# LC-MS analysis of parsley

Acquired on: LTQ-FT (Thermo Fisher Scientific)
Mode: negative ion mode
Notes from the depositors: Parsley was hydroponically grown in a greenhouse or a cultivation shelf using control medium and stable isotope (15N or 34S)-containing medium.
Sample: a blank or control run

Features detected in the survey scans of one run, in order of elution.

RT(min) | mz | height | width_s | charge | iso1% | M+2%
73.32 | 745.5445 | 3.0e3 | 16 | - | - | -
73.32 | 251.0635 | 2.7e3 | 34 | - | - | -
73.32 | 381.0394 | 2.6e3 | 29 | - | - | -
73.32 | 251.0819 | 2.5e3 | 22 | - | - | -
73.32 | 251.1460 | 2.3e3 | 18 | - | - | -
73.32 | 251.0567 | 2.0e3 | 24 | - | - | -
73.32 | 251.0903 | 1.9e3 | 31 | - | - | -
73.32 | 251.0849 | 1.8e3 | 27 | - | - | -
73.32 | 251.0945 | 1.5e3 | 22 | - | - | -
73.32 | 251.2572 | 1.4e3 | 29 | - | - | -
73.35 | 251.0785 | 2.7e3 | 36 | - | - | -
73.35 | 502.2724 | 2.4e3 | 19 | - | - | -
73.35 | 251.0614 | 2.4e3 | 27 | - | - | -
73.35 | 251.1482 | 2.1e3 | 37 | - | - | -
73.35 | 251.0832 | 2.0e3 | 29 | - | - | -
73.38 | 409.2605 | 3.1e3 | 22 | - | - | -
73.41 | 334.8602 | 3.1e3 | 22 | - | - | -
73.41 | 251.0877 | 1.7e3 | 22 | - | - | -
73.45 | 222.0689 | 2.6e3 | 22 | - | - | -
73.45 | 961.5575 | 2.4e3 | 36 | - | - | -
73.45 | 289.0446 | 2.4e3 | 20 | - | - | -
73.45 | 251.0806 | 2.2e3 | 31 | - | - | -
73.45 | 846.1113 | 2.1e3 | 39 | - | - | -
73.45 | 356.4556 | 1.9e3 | 16 | - | - | -
73.45 | 251.1142 | 1.3e3 | 22 | - | - | -
73.49 | 251.0591 | 2.2e3 | 31 | - | - | -
73.53 | 957.1294 | 2.9e3 | 16 | - | - | -
73.57 | 847.1167 | 1.9e3 | 20 | - | - | -
73.61 | 932.3614 | 2.3e3 | 9 | - | - | -
73.61 | 325.1841 | 1.5e3 | 11 | - | - | -
73.68 | 293.1709 | 2.7e3 | 16 | - | - | -
73.68 | 630.0101 | 1.6e3 | 21 | - | - | -
73.68 | 844.0924 | 1.5e3 | 16 | - | - | -
73.72 | 628.0145 | 2.1e3 | 16 | - | - | -
73.75 | 708.2271 | 1.6e3 | 14 | - | - | -
73.79 | 325.1842 | 1.5e3 | 13 | - | - | -
73.79 | 780.9493 | 1.1e3 | 10 | - | - | -
73.84 | 442.0045 | 2.5e3 | 23 | - | - | -
73.84 | 409.2656 | 2.5e3 | 24 | - | - | -
73.89 | 653.4445 | 2.8e3 | 26 | - | - | -
73.89 | 423.1333 | 2.7e3 | 13 | - | - | -
73.89 | 1004.6664 | 1.1e3 | 26 | - | - | -
73.89 | 236.1076 | 1.1e3 | 23 | - | - | -
73.89 | 293.1848 | 9.4e2 | 23 | - | - | -
73.93 | 293.1811 | 1.9e3 | 23 | - | - | -
73.93 | 192.1158 | 1.8e3 | 13 | - | - | -
73.93 | 748.3348 | 1.4e3 | 17 | - | - | -
73.93 | 293.1829 | 1.2e3 | 23 | - | - | -
73.93 | 669.4394 | 1.1e3 | 21 | - | - | -
73.97 | 409.2583 | 3.1e3 | 21 | - | - | -
73.97 | 919.4873 | 3.0e3 | 25 | 1 | 46 | -
73.97 | 294.1756 | 2.8e3 | 21 | - | - | -
73.97 | 691.1732 | 2.2e3 | 17 | - | - | -
73.97 | 334.8485 | 2.1e3 | 17 | - | - | -
73.97 | 356.4520 | 1.8e3 | 18 | - | - | -
73.97 | 745.5484 | 1.5e3 | 33 | - | - | -
73.97 | 448.2634 | 1.5e3 | 9 | - | - | -
73.97 | 516.7306 | 1.4e3 | 28 | - | - | -
74.00 | 339.1813 | 3.0e3 | 16 | - | - | -
74.00 | 663.4949 | 2.9e3 | 15 | 1 | 49 | -
74.00 | 434.1035 | 2.7e3 | 19 | - | - | -
74.00 | 518.0942 | 2.2e3 | 18 | - | - | -
74.00 | 686.2858 | 1.9e3 | 23 | - | - | -
74.00 | 701.4469 | 1.4e3 | 28 | - | - | -
74.00 | 449.3827 | 1.4e3 | 30 | - | - | -
74.00 | 267.1606 | 8.2e2 | 18 | - | - | -
74.05 | 409.2552 | 2.5e3 | 23 | - | - | -
74.05 | 423.1336 | 2.4e3 | 18 | - | - | -
74.05 | 526.1682 | 2.2e3 | 23 | - | - | -
74.05 | 789.2666 | 2.2e3 | 25 | - | - | -
74.05 | 381.0339 | 2.1e3 | 21 | - | - | -
74.05 | 502.2688 | 2.1e3 | 24 | - | - | -
74.05 | 960.9706 | 1.7e3 | 31 | - | - | -
74.05 | 517.5975 | 1.7e3 | 15 | - | - | -
74.05 | 415.3178 | 1.5e3 | 15 | - | - | -
74.05 | 677.3285 | 1.2e3 | 21 | - | - | -
74.05 | 237.1130 | 9.8e2 | 18 | - | - | -
74.08 | 613.8688 | 3.2e3 | 21 | - | - | -
74.08 | 581.5487 | 2.4e3 | 15 | - | - | -
74.08 | 552.4812 | 2.3e3 | 31 | - | - | -
74.08 | 441.9913 | 2.2e3 | 35 | - | - | -
74.08 | 849.9561 | 1.9e3 | 10 | - | - | -
74.08 | 205.1232 | 1.3e3 | 23 | - | - | -
74.08 | 381.0278 | 1.2e3 | 28 | - | - | -
74.11 | 205.1239 | 1.2e3 | 17 | - | - | -
74.14 | 480.4509 | 3.0e3 | 19 | - | - | -
74.14 | 325.1846 | 1.7e3 | 85 | - | - | -
74.14 | 409.2670 | 1.5e3 | 17 | - | - | -
74.14 | 655.4605 | 1.4e3 | 7 | - | - | -
74.14 | 425.0064 | 8.8e2 | 16 | - | - | -
74.18 | 789.2828 | 1.6e3 | 16 | - | - | -
74.32 | 330.9795 | 8.7e2 | 15 | - | - | -
74.37 | 257.1761 | 1.1e3 | 21 | - | - | -
74.42 | 581.6170 | 2.6e3 | 12 | - | - | -
74.42 | 526.2241 | 2.3e3 | 25 | - | - | -
74.42 | 650.0416 | 2.2e3 | 12 | - | - | -
74.52 | 330.9802 | 9.8e2 | 42 | - | - | -
74.52 | 253.0784 | 8.2e2 | 49 | - | - | -
74.58 | 469.3650 | 1.2e3 | 19 | - | - | -
74.63 | 395.2442 | 1.1e3 | 22 | - | - | -
